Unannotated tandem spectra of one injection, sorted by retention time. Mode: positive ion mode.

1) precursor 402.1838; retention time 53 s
m/z,relative abundance [%]
148.022,100
84.027,76
373.160,68
129.061,54
235.066,47
130.008,46
70.006,45
240.111,44
83.991,37
102.006,36
258.123,33
185.061,30
217.057,27
332.132,26
245.056,24
355.147,23
187.077,21
241.103,21

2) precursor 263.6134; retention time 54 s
m/z,relative abundance [%]
110.025,100
83.991,32
227.088,29
209.074,8
143.079,7
86.044,7
166.026,7
178.100,6
200.988,5
141.026,5
102.007,5
251.128,5
156.038,4
92.993,4
95.994,3

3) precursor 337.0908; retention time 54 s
m/z,relative abundance [%]
197.944,100
215.957,79
179.932,68
101.900,43
292.967,36
337.090,24
120.036,23
98.925,20
155.944,14
137.930,11
119.916,11
176.956,10
257.960,10
86.046,9
274.954,9
83.992,9
182.919,9
286.135,9

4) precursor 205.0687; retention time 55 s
m/z,relative abundance [%]
118.020,100
146.021,64
143.033,49
144.041,37
132.040,28
130.024,22
142.026,20
115.009,17
162.983,16
170.026,14
159.055,12
188.038,12
117.013,12
160.964,10
147.025,8
119.024,8
120.935,8
140.975,7

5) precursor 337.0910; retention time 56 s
m/z,relative abundance [%]
197.945,100
215.958,71
179.931,50
101.901,41
98.927,27
292.968,21
120.037,12
337.089,12
119.916,11
274.956,9
112.041,8
256.943,7
155.946,7
198.949,7
148.020,7
257.957,7
286.136,7
217.969,6

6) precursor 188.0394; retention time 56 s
m/z,relative abundance [%]
118.020,100
143.033,68
144.041,20
146.021,18
115.008,18
117.011,16
142.025,16
116.012,11
98.925,10
91.003,9
138.977,8
130.961,6
120.965,6
84.026,6
102.955,5
147.023,5
170.027,5
132.952,5

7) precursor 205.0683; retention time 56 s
m/z,relative abundance [%]
118.020,100
146.021,91
143.034,46
144.041,44
132.038,29
142.025,26
130.023,23
170.025,20
115.008,16
159.055,15
188.038,14
117.014,9
119.024,8
160.968,7
162.984,6
91.002,6
138.978,5
147.025,5

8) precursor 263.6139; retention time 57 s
m/z,relative abundance [%]
110.024,100
227.089,44
83.990,24
98.926,20
200.987,14
182.975,12
86.044,11
223.129,10
162.986,9
181.076,8
102.921,8
166.025,7
134.936,7
120.936,6
180.996,6
209.077,6
143.078,6
111.028,6

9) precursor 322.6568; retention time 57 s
m/z,relative abundance [%]
143.079,100
86.007,66
175.085,63
86.044,53
143.042,44
171.042,28
159.040,28
158.056,24
116.026,22
304.147,17
187.039,16
269.104,15
300.103,14
161.055,14
287.117,12
112.039,12
144.083,11
110.026,9

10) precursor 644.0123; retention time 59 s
m/z,relative abundance [%]
644.008,100
457.206,75
642.311,34
602.036,33
458.212,33
337.089,31
306.973,27
439.176,27
641.306,26
438.093,23
354.918,23

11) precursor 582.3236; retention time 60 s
m/z,relative abundance [%]
129.060,100
582.324,54
215.113,53
240.111,15
343.221,14
351.153,11
368.182,9
216.113,9
465.237,7
130.062,7
84.027,6
240.077,4
254.126,4
483.256,4
454.220,4
241.115,3
212.078,3
369.189,3

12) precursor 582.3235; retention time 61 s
m/z,relative abundance [%]
129.060,100
215.112,50
582.324,46
240.110,16
343.222,12
240.074,8
130.064,8
351.151,8
465.241,8
84.027,7
368.176,5
241.115,4
129.023,4
70.006,4
212.074,4
216.114,4
239.126,3
344.227,3

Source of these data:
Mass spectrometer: impact HD
Preparation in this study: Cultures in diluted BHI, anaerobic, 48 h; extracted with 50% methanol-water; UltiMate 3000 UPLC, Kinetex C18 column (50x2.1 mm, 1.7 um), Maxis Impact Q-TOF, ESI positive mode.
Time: 48 h
Extract: 50% methanol-water
Medium: diluted BHI
Run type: medium control
Treatment: coffee extract
Setting: anaerobic
Project: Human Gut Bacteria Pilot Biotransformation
